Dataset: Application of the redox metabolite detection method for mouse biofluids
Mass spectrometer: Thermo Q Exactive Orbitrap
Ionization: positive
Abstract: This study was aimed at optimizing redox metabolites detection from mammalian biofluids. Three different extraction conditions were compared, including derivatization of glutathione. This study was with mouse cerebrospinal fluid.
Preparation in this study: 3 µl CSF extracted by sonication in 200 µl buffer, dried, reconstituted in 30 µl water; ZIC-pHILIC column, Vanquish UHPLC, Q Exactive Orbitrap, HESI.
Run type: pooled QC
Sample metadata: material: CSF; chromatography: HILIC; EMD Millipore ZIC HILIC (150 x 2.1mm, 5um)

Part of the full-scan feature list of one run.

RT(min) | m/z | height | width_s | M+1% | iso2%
10.51 | 102.055 | 3.0e4 | 15 | - | -
10.51 | 512.415 | 2.9e4 | 20 | - | -
10.51 | 195.974 | 2.8e4 | 18 | - | -
10.51 | 129.139 | 2.8e4 | 11 | - | -
10.51 | 139.075 | 2.8e4 | 13 | - | -
10.51 | 115.112 | 2.6e4 | 24 | - | -
10.51 | 222.982 | 2.1e4 | 9 | - | -
10.51 | 577.413 | 2.1e4 | 11 | - | -
10.51 | 266.914 | 1.8e4 | 9 | - | -
10.51 | 262.143 | 1.7e4 | 9 | - | -
10.51 | 153.127 | 1.6e4 | 9 | - | -
10.54 | 124.041 | 4.0e4 | 53 | - | -
10.54 | 287.221 | 3.0e4 | 35 | - | -
10.54 | 425.287 | 2.7e4 | 35 | - | -
10.54 | 422.338 | 2.1e4 | 9 | - | -
10.54 | 152.118 | 2.1e4 | 18 | - | -
10.54 | 220.182 | 1.9e4 | 11 | - | -
10.54 | 300.201 | 1.8e4 | 9 | - | -
10.54 | 291.252 | 1.8e4 | 9 | - | -
10.58 | 197.008 | 3.6e4 | 28 | - | -
10.58 | 322.910 | 3.3e4 | 31 | - | -
10.58 | 179.064 | 3.1e4 | 26 | - | -
10.58 | 183.102 | 2.8e4 | 26 | - | -
10.58 | 260.912 | 2.5e4 | 13 | - | -
10.58 | 120.044 | 2.4e4 | 13 | - | -
10.58 | 308.279 | 2.3e4 | 44 | - | -
10.58 | 177.113 | 2.0e4 | 9 | - | -
10.62 | 222.112 | 2.7e4 | 18 | - | -
10.62 | 308.885 | 2.7e4 | 9 | - | -
10.62 | 247.226 | 2.3e4 | 26 | - | -
10.62 | 118.068 | 2.3e4 | 20 | - | -
10.62 | 103.131 | 2.2e4 | 13 | - | -
10.62 | 139.087 | 1.7e4 | 13 | - | -
10.65 | 226.936 | 4.0e4 | 35 | - | -
10.65 | 340.267 | 3.3e4 | 107 | - | -
10.65 | 156.150 | 3.0e4 | 26 | - | -
10.65 | 107.070 | 2.6e4 | 15 | - | -
10.65 | 298.346 | 2.2e4 | 11 | - | -
10.65 | 181.122 | 2.2e4 | 9 | - | -
10.65 | 239.128 | 2.1e4 | 13 | - | -
10.65 | 358.201 | 2.0e4 | 9 | - | -
10.69 | 141.091 | 3.8e4 | 48 | - | -
10.69 | 137.984 | 3.5e4 | 26 | - | -
10.69 | 374.903 | 2.9e4 | 15 | - | -
10.73 | 166.064 | 3.2e4 | 39 | - | -
10.73 | 143.107 | 2.9e4 | 20 | - | -
10.73 | 157.170 | 2.5e4 | 35 | - | -
10.73 | 197.154 | 2.5e4 | 20 | - | -
10.73 | 141.139 | 2.4e4 | 13 | - | -
10.73 | 91.054 | 2.3e4 | 24 | - | -
10.73 | 122.060 | 2.3e4 | 24 | - | -
10.73 | 422.337 | 2.0e4 | 11 | - | -
10.76 | 600.519 | 3.0e4 | 46 | - | -
10.76 | 261.121 | 2.9e4 | 44 | - | -
10.76 | 220.133 | 2.9e4 | 20 | - | -
10.76 | 143.118 | 2.8e4 | 13 | - | -
10.76 | 140.118 | 2.6e4 | 15 | - | -
10.76 | 614.482 | 2.6e4 | 37 | - | -
10.76 | 317.149 | 2.3e4 | 35 | - | -
10.76 | 493.408 | 2.2e4 | 20 | - | -
10.76 | 400.253 | 2.2e4 | 9 | - | -
10.76 | 186.160 | 2.2e4 | 11 | - | -
10.76 | 577.413 | 1.8e4 | 9 | - | -
10.80 | 185.117 | 3.4e4 | 26 | - | -
10.80 | 168.138 | 3.1e4 | 66 | - | -
10.80 | 198.112 | 3.1e4 | 48 | - | -
10.80 | 305.268 | 3.0e4 | 24 | - | -
10.80 | 238.180 | 2.4e4 | 22 | - | -
10.80 | 236.113 | 2.1e4 | 9 | - | -
10.80 | 126.055 | 1.7e4 | 9 | - | -
10.80 | 137.107 | 1.6e4 | 9 | - | -
10.84 | 290.948 | 3.5e4 | 24 | - | -
10.84 | 165.051 | 2.8e4 | 11 | - | -
10.84 | 115.075 | 2.3e4 | 11 | - | -
10.84 | 127.075 | 2.0e4 | 9 | - | -
10.84 | 180.044 | 1.9e4 | 15 | - | -
10.87 | 162.998 | 3.6e4 | 20 | - | -
10.87 | 759.220 | 3.1e4 | 18 | - | -
10.87 | 202.990 | 3.0e4 | 18 | - | -
10.87 | 512.415 | 2.8e4 | 13 | - | -
10.87 | 170.118 | 2.8e4 | 15 | - | -
10.87 | 162.076 | 2.8e4 | 37 | - | -
10.87 | 330.932 | 2.6e4 | 22 | - | -
10.87 | 154.086 | 2.5e4 | 20 | - | -
10.87 | 291.253 | 2.2e4 | 18 | - | -
10.87 | 128.071 | 2.0e4 | 15 | - | -
10.91 | 296.956 | 3.9e4 | 20 | - | -
10.91 | 252.159 | 3.8e4 | 109 | - | -
10.91 | 240.033 | 3.8e4 | 15 | - | -
10.91 | 257.044 | 3.1e4 | 13 | - | -
10.91 | 158.118 | 2.8e4 | 13 | - | -
10.91 | 250.051 | 2.5e4 | 53 | - | -
10.91 | 111.055 | 2.4e4 | 22 | - | -
10.91 | 533.387 | 2.0e4 | 11 | - | -
10.91 | 203.143 | 1.8e4 | 20 | - | -
10.91 | 298.346 | 1.7e4 | 11 | - | -
10.95 | 124.040 | 3.4e4 | 37 | - | -
10.95 | 127.087 | 3.1e4 | 109 | - | -
10.95 | 179.064 | 3.0e4 | 53 | - | -
10.95 | 356.966 | 3.0e4 | 15 | - | -
10.95 | 156.077 | 2.4e4 | 24 | - | -
10.95 | 124.112 | 2.1e4 | 24 | - | -
10.98 | 365.082 | 2.9e4 | 20 | - | -
10.98 | 364.136 | 2.5e4 | 28 | - | -
10.98 | 380.938 | 2.5e4 | 20 | - | -
10.98 | 180.159 | 2.4e4 | 11 | - | -
10.98 | 212.164 | 1.8e4 | 9 | - | -
10.98 | 148.060 | 1.8e4 | 9 | - | -
10.98 | 220.177 | 1.7e4 | 9 | - | -
11.02 | 362.210 | 2.3e4 | 20 | - | -
11.02 | 172.141 | 2.2e4 | 18 | - | -
11.02 | 493.408 | 2.2e4 | 11 | - | -
11.02 | 139.075 | 2.1e4 | 11 | - | -
11.02 | 186.160 | 2.0e4 | 15 | - | -
11.02 | 120.089 | 2.0e4 | 28 | - | -
11.02 | 191.128 | 1.9e4 | 11 | - | -
11.06 | 180.044 | 2.7e4 | 15 | - | -
11.06 | 101.107 | 1.6e4 | 11 | - | -
11.09 | 239.128 | 2.8e4 | 18 | - | -
11.09 | 445.119 | 2.6e4 | 15 | - | -
11.09 | 138.091 | 2.5e4 | 55 | - | -
11.09 | 109.101 | 2.5e4 | 9 | - | -
11.09 | 472.339 | 2.4e4 | 9 | - | -
11.09 | 74.060 | 2.0e4 | 26 | - | -
11.09 | 182.165 | 2.0e4 | 13 | - | -
11.13 | 164.128 | 3.3e4 | 46 | - | -
11.13 | 357.282 | 3.1e4 | 22 | - | -
11.13 | 220.182 | 2.0e4 | 15 | - | -
11.13 | 166.046 | 1.8e4 | 11 | - | -
11.13 | 417.238 | 1.8e4 | 9 | - | -
11.16 | 183.102 | 3.1e4 | 37 | - | -
11.16 | 170.118 | 2.7e4 | 13 | - | -
11.16 | 208.191 | 2.6e4 | 61 | - | -
11.16 | 181.122 | 2.6e4 | 35 | - | -
11.16 | 127.112 | 2.3e4 | 18 | - | -
11.16 | 448.349 | 2.0e4 | 15 | - | -
11.16 | 169.086 | 2.0e4 | 11 | - | -
11.16 | 230.175 | 1.9e4 | 13 | - | -
11.16 | 200.201 | 1.8e4 | 9 | - | -
11.16 | 165.068 | 1.8e4 | 18 | - | -
11.16 | 260.912 | 1.7e4 | 9 | - | -
11.20 | 190.050 | 3.2e4 | 9 | - | -
11.20 | 135.080 | 2.5e4 | 37 | - | -
11.20 | 223.064 | 1.8e4 | 9 | - | -
11.20 | 156.102 | 1.7e4 | 11 | - | -
11.24 | 308.885 | 3.0e4 | 37 | - | -
11.24 | 218.895 | 2.8e4 | 28 | - | -
11.24 | 156.150 | 2.4e4 | 11 | - | -
11.24 | 127.075 | 2.3e4 | 13 | - | -
11.24 | 212.164 | 2.2e4 | 15 | - | -
11.24 | 164.930 | 1.5e4 | 11 | - | -
11.24 | 275.164 | 1.4e4 | 11 | - | -
11.27 | 312.167 | 3.1e4 | 46 | - | -
11.27 | 336.310 | 2.4e4 | 13 | - | -
11.27 | 142.948 | 2.2e4 | 11 | - | -
11.27 | 152.118 | 2.2e4 | 9 | - | -
11.27 | 296.926 | 2.1e4 | 13 | - | -
11.27 | 308.950 | 2.0e4 | 9 | - | -
11.31 | 210.196 | 3.4e4 | 42 | - | -
11.31 | 340.267 | 3.2e4 | 18 | - | -
11.31 | 166.107 | 3.2e4 | 20 | - | -
11.31 | 143.118 | 2.5e4 | 24 | - | -
11.31 | 425.287 | 2.5e4 | 28 | - | -
11.31 | 220.182 | 2.4e4 | 11 | - | -
11.31 | 141.102 | 2.2e4 | 9 | - | -
11.31 | 142.134 | 2.2e4 | 11 | - | -
11.31 | 242.914 | 2.2e4 | 20 | - | -
11.31 | 222.112 | 1.6e4 | 20 | - | -
11.35 | 280.162 | 3.3e4 | 90 | - | -
11.35 | 612.181 | 3.0e4 | 55 | - | -
11.35 | 252.159 | 2.9e4 | 20 | - | -
11.35 | 520.436 | 2.8e4 | 9 | - | -
11.35 | 102.055 | 2.8e4 | 64 | - | -
11.35 | 464.144 | 2.7e4 | 22 | - | -
11.35 | 109.101 | 2.3e4 | 11 | - | -
11.35 | 173.154 | 2.3e4 | 22 | - | -
11.35 | 261.946 | 1.9e4 | 11 | - | -
11.35 | 476.321 | 1.9e4 | 20 | - | -
11.38 | 236.897 | 2.8e4 | 22 | - | -
11.38 | 472.339 | 2.7e4 | 22 | - | -
11.38 | 130.086 | 2.5e4 | 37 | - | -
11.38 | 115.112 | 2.5e4 | 48 | - | -
11.42 | 274.910 | 4.0e4 | 57 | - | -
11.42 | 170.165 | 3.1e4 | 68 | - | -
11.42 | 143.107 | 3.0e4 | 72 | - | -
11.42 | 124.112 | 2.6e4 | 9 | - | -
11.42 | 686.200 | 2.6e4 | 11 | - | -
11.42 | 287.221 | 2.4e4 | 9 | - | -
11.42 | 266.914 | 2.3e4 | 28 | - | -
11.42 | 131.086 | 2.2e4 | 9 | - | -
11.42 | 144.102 | 2.2e4 | 13 | - | -
11.42 | 439.220 | 2.1e4 | 9 | - | -
11.42 | 375.937 | 1.7e4 | 9 | - | -
11.42 | 212.149 | 1.6e4 | 11 | - | -
11.46 | 124.041 | 3.3e4 | 39 | - | -
11.46 | 169.086 | 2.8e4 | 18 | - | -
11.46 | 116.107 | 2.4e4 | 48 | - | -
11.46 | 159.157 | 1.8e4 | 11 | - | -
11.49 | 158.118 | 2.9e4 | 39 | - | -
11.49 | 197.008 | 2.5e4 | 50 | - | -
11.49 | 128.071 | 2.3e4 | 22 | - | -
11.49 | 127.112 | 2.1e4 | 24 | - | -
11.49 | 194.154 | 2.0e4 | 11 | - | -
11.49 | 600.519 | 1.9e4 | 11 | - | -
11.49 | 74.079 | 1.9e4 | 15 | - | -
11.49 | 197.017 | 1.8e4 | 13 | - | -
11.53 | 374.903 | 3.9e4 | 46 | - | -
11.53 | 115.123 | 3.3e4 | 13 | - | -
11.53 | 417.040 | 3.3e4 | 18 | - | -
11.53 | 140.959 | 3.3e4 | 85 | - | -
11.53 | 327.252 | 3.3e4 | 68 | - | -
11.53 | 157.122 | 2.6e4 | 20 | - | -
11.53 | 460.269 | 2.6e4 | 9 | - | -
11.53 | 120.089 | 2.5e4 | 9 | - | -
11.53 | 142.134 | 2.5e4 | 9 | - | -
11.53 | 309.227 | 2.1e4 | 20 | - | -
11.53 | 156.077 | 1.9e4 | 15 | - | -
11.53 | 326.146 | 1.8e4 | 11 | - | -
11.57 | 468.389 | 2.9e4 | 24 | - | -
11.57 | 759.220 | 2.8e4 | 39 | - | -
11.57 | 129.139 | 2.5e4 | 18 | - | -
11.57 | 247.226 | 2.1e4 | 9 | - | -
11.57 | 289.273 | 2.1e4 | 15 | - | -
11.57 | 212.164 | 1.9e4 | 24 | - | -
11.60 | 196.941 | 3.3e4 | 18 | - | -
11.60 | 215.973 | 2.7e4 | 11 | - | -
11.60 | 154.086 | 2.6e4 | 44 | - | -
11.60 | 570.456 | 2.6e4 | 22 | - | -
11.60 | 139.075 | 2.5e4 | 28 | - | -
11.60 | 166.064 | 2.5e4 | 39 | - | -
11.60 | 126.055 | 2.5e4 | 20 | - | -
11.60 | 251.070 | 1.9e4 | 37 | - | -
11.64 | 190.924 | 3.0e4 | 11 | - | -
11.64 | 380.337 | 2.9e4 | 50 | - | -
11.64 | 231.950 | 2.7e4 | 11 | - | -
11.64 | 236.113 | 2.6e4 | 22 | - | -
11.64 | 235.154 | 2.3e4 | 20 | - | -
11.68 | 232.984 | 3.7e4 | 13 | - | -
11.68 | 230.916 | 3.0e4 | 15 | - | -
11.68 | 142.086 | 2.4e4 | 11 | - | -
11.68 | 214.939 | 2.4e4 | 9 | - | -
11.68 | 188.129 | 2.1e4 | 11 | - | -
11.68 | 588.446 | 1.8e4 | 15 | - | -
11.68 | 294.206 | 1.6e4 | 11 | - | -
11.71 | 223.064 | 2.0e4 | 15 | - | -
11.71 | 221.138 | 1.8e4 | 11 | - | -
11.75 | 251.046 | 3.1e4 | 107 | - | -
11.75 | 305.268 | 3.1e4 | 79 | - | -
11.75 | 425.287 | 2.6e4 | 13 | - | -
11.75 | 400.253 | 2.5e4 | 11 | - | -
11.75 | 194.154 | 2.3e4 | 9 | - | -
11.75 | 364.136 | 2.2e4 | 15 | - | -
11.75 | 129.139 | 2.2e4 | 13 | - | -
11.75 | 360.977 | 2.0e4 | 15 | - | -
11.75 | 120.089 | 2.0e4 | 9 | - | -
11.75 | 317.149 | 1.8e4 | 11 | - | -
11.79 | 180.087 | 3.1e4 | 11 | - | -
11.79 | 238.180 | 2.9e4 | 37 | - | -
11.79 | 512.415 | 2.8e4 | 26 | - | -
11.79 | 322.910 | 2.7e4 | 53 | - | -
11.79 | 476.321 | 2.5e4 | 11 | - | -
11.79 | 612.181 | 2.2e4 | 18 | - | -
11.79 | 293.174 | 2.1e4 | 9 | - | -
11.79 | 457.158 | 1.9e4 | 9 | - | -
11.79 | 138.103 | 1.9e4 | 11 | - | -
11.82 | 619.165 | 3.4e4 | 11 | - | -
11.82 | 191.128 | 1.8e4 | 11 | - | -
11.82 | 142.948 | 1.7e4 | 11 | - | -
11.86 | 178.131 | 3.1e4 | 44 | - | -
11.86 | 405.299 | 2.8e4 | 20 | - | -
11.86 | 260.001 | 2.7e4 | 9 | - | -
11.86 | 130.933 | 2.6e4 | 13 | - | -
11.86 | 109.101 | 2.4e4 | 24 | - | -
11.86 | 186.160 | 2.1e4 | 11 | - | -
11.86 | 162.099 | 1.6e4 | 11 | - | -
11.89 | 239.922 | 3.8e4 | 9 | - | -
11.89 | 154.134 | 3.4e4 | 55 | - | -
11.89 | 190.050 | 3.4e4 | 64 | - | -
11.89 | 400.305 | 3.1e4 | 24 | - | -
11.89 | 206.067 | 3.0e4 | 107 | - | -
11.89 | 472.339 | 2.9e4 | 35 | - | -
11.89 | 238.888 | 2.9e4 | 15 | - | -
11.89 | 580.322 | 2.9e4 | 24 | - | -
11.89 | 135.080 | 2.8e4 | 68 | - | -
11.89 | 261.121 | 2.8e4 | 114 | - | -
11.89 | 240.956 | 2.6e4 | 15 | - | -
11.89 | 165.113 | 2.5e4 | 18 | - | -
11.89 | 244.023 | 2.4e4 | 9 | - | -
11.89 | 314.147 | 2.4e4 | 9 | - | -
11.89 | 460.269 | 2.4e4 | 20 | - | -
11.89 | 431.384 | 2.3e4 | 13 | - | -
11.89 | 111.055 | 2.3e4 | 11 | - | -
11.89 | 166.064 | 2.3e4 | 18 | - | -
11.89 | 154.990 | 2.3e4 | 20 | - | -
11.89 | 230.175 | 2.1e4 | 24 | - | -
11.93 | 224.979 | 3.2e4 | 20 | - | -
11.93 | 183.102 | 2.7e4 | 35 | - | -
11.93 | 120.089 | 2.4e4 | 11 | - | -
11.93 | 222.911 | 2.4e4 | 9 | - | -
11.97 | 124.041 | 3.9e4 | 55 | - | -
11.97 | 179.064 | 3.3e4 | 18 | - | -
11.97 | 573.491 | 2.8e4 | 28 | - | -
11.97 | 144.066 | 2.5e4 | 24 | - | -
11.97 | 309.227 | 2.4e4 | 20 | - | -
11.97 | 157.122 | 2.3e4 | 13 | - | -
11.97 | 351.937 | 2.2e4 | 9 | - | -
11.97 | 168.138 | 2.2e4 | 15 | - | -
12.00 | 708.487 | 3.5e4 | 33 | - | -
12.00 | 142.086 | 3.0e4 | 9 | - | -
12.00 | 140.118 | 2.8e4 | 48 | - | -
12.00 | 197.017 | 2.7e4 | 9 | - | -
12.00 | 118.068 | 2.7e4 | 37 | - | -
12.00 | 512.415 | 2.6e4 | 11 | - | -
12.00 | 600.519 | 2.4e4 | 11 | - | -
12.00 | 297.960 | 2.3e4 | 9 | - | -
12.00 | 115.112 | 2.3e4 | 9 | - | -
12.00 | 375.937 | 2.1e4 | 15 | - | -
12.00 | 489.360 | 1.6e4 | 13 | - | -
12.04 | 226.159 | 3.1e4 | 114 | - | -
12.04 | 220.182 | 2.3e4 | 39 | - | -
12.04 | 138.055 | 2.3e4 | 28 | - | -
12.04 | 279.180 | 2.3e4 | 9 | - | -
12.04 | 476.321 | 2.3e4 | 9 | - | -
12.04 | 154.123 | 2.3e4 | 11 | - | -
12.04 | 102.055 | 2.2e4 | 11 | - | -
12.04 | 142.948 | 2.1e4 | 9 | - | -
12.04 | 422.337 | 1.9e4 | 11 | - | -
12.04 | 159.157 | 1.7e4 | 13 | - | -
12.08 | 237.169 | 3.0e4 | 61 | - | -
12.08 | 126.055 | 2.8e4 | 24 | - | -
12.08 | 468.389 | 2.7e4 | 68 | - | -
12.08 | 612.181 | 2.5e4 | 13 | - | -
12.08 | 170.117 | 2.5e4 | 35 | - | -
12.08 | 185.117 | 2.1e4 | 11 | - | -
12.11 | 243.965 | 3.4e4 | 18 | - | -
12.11 | 140.959 | 3.2e4 | 233 | - | -
12.11 | 107.070 | 2.6e4 | 24 | - | -
12.11 | 129.139 | 2.0e4 | 13 | - | -
12.11 | 101.107 | 1.8e4 | 9 | - | -
12.15 | 164.103 | 4.0e4 | 42 | - | -
12.15 | 102.091 | 3.7e4 | 112 | - | -
12.15 | 116.107 | 2.6e4 | 24 | - | -
12.15 | 297.058 | 2.5e4 | 33 | - | -
12.15 | 448.349 | 2.5e4 | 50 | - | -
12.15 | 138.103 | 2.4e4 | 39 | - | -
12.15 | 217.107 | 2.3e4 | 11 | - | -
12.15 | 106.086 | 2.3e4 | 33 | - | -
12.15 | 234.149 | 2.2e4 | 11 | - | -
12.15 | 520.436 | 2.1e4 | 22 | - | -
12.15 | 250.051 | 2.1e4 | 15 | - | -
12.15 | 309.227 | 2.0e4 | 11 | - | -
12.15 | 155.982 | 2.0e4 | 11 | - | -
12.19 | 314.147 | 2.9e4 | 13 | - | -
12.19 | 222.112 | 2.8e4 | 59 | - | -
12.19 | 211.169 | 1.9e4 | 11 | - | -
12.19 | 140.107 | 1.7e4 | 9 | - | -
12.19 | 103.956 | 1.7e4 | 15 | - | -
12.22 | 357.282 | 3.9e4 | 57 | - | -
12.22 | 212.164 | 2.3e4 | 22 | - | -
12.22 | 614.482 | 2.3e4 | 24 | - | -
12.26 | 198.112 | 3.0e4 | 24 | - | -
12.26 | 223.063 | 2.9e4 | 20 | - | -
12.26 | 188.129 | 2.8e4 | 22 | - | -
12.26 | 109.101 | 2.8e4 | 33 | - | -
12.26 | 101.060 | 2.7e4 | 37 | - | -
12.26 | 203.223 | 2.4e4 | 26 | - | -
12.26 | 126.066 | 2.0e4 | 13 | - | -
12.30 | 394.352 | 3.7e4 | 101 | - | -
12.30 | 408.272 | 3.7e4 | 22 | - | -
12.30 | 312.167 | 3.6e4 | 50 | - | -
12.30 | 512.415 | 3.3e4 | 15 | - | -
12.30 | 72.081 | 3.2e4 | 39 | - | -
12.30 | 172.097 | 3.2e4 | 164 | - | -
12.30 | 449.366 | 2.9e4 | 26 | - | -
12.30 | 179.064 | 2.8e4 | 11 | - | -
12.30 | 327.252 | 2.8e4 | 55 | - | -
12.30 | 154.990 | 2.6e4 | 22 | - | -
12.30 | 128.071 | 2.4e4 | 18 | - | -
12.30 | 556.441 | 2.3e4 | 18 | - | -
12.30 | 170.129 | 2.3e4 | 9 | - | -
12.30 | 304.899 | 2.2e4 | 20 | - | -
12.30 | 400.305 | 2.2e4 | 20 | - | -
12.30 | 220.133 | 2.2e4 | 13 | - | -
12.30 | 251.046 | 2.2e4 | 22 | - | -
12.30 | 369.428 | 1.7e4 | 13 | - | -
12.33 | 238.180 | 2.5e4 | 22 | - | -
12.33 | 573.490 | 2.5e4 | 37 | - | -
12.33 | 457.157 | 2.4e4 | 15 | - | -
12.33 | 115.112 | 2.2e4 | 11 | - | -
12.33 | 405.299 | 2.2e4 | 20 | - | -
12.33 | 239.128 | 2.1e4 | 33 | - | -
12.33 | 115.075 | 2.0e4 | 13 | - | -
12.37 | 580.322 | 2.8e4 | 28 | - | -
12.37 | 375.937 | 2.1e4 | 18 | - | -
12.41 | 236.897 | 3.8e4 | 173 | - | -
12.41 | 116.107 | 2.7e4 | 18 | - | -
12.41 | 225.196 | 2.5e4 | 9 | - | -
12.41 | 520.436 | 2.4e4 | 11 | - | -
12.41 | 336.310 | 2.3e4 | 31 | - | -
12.41 | 227.200 | 2.2e4 | 9 | - | -
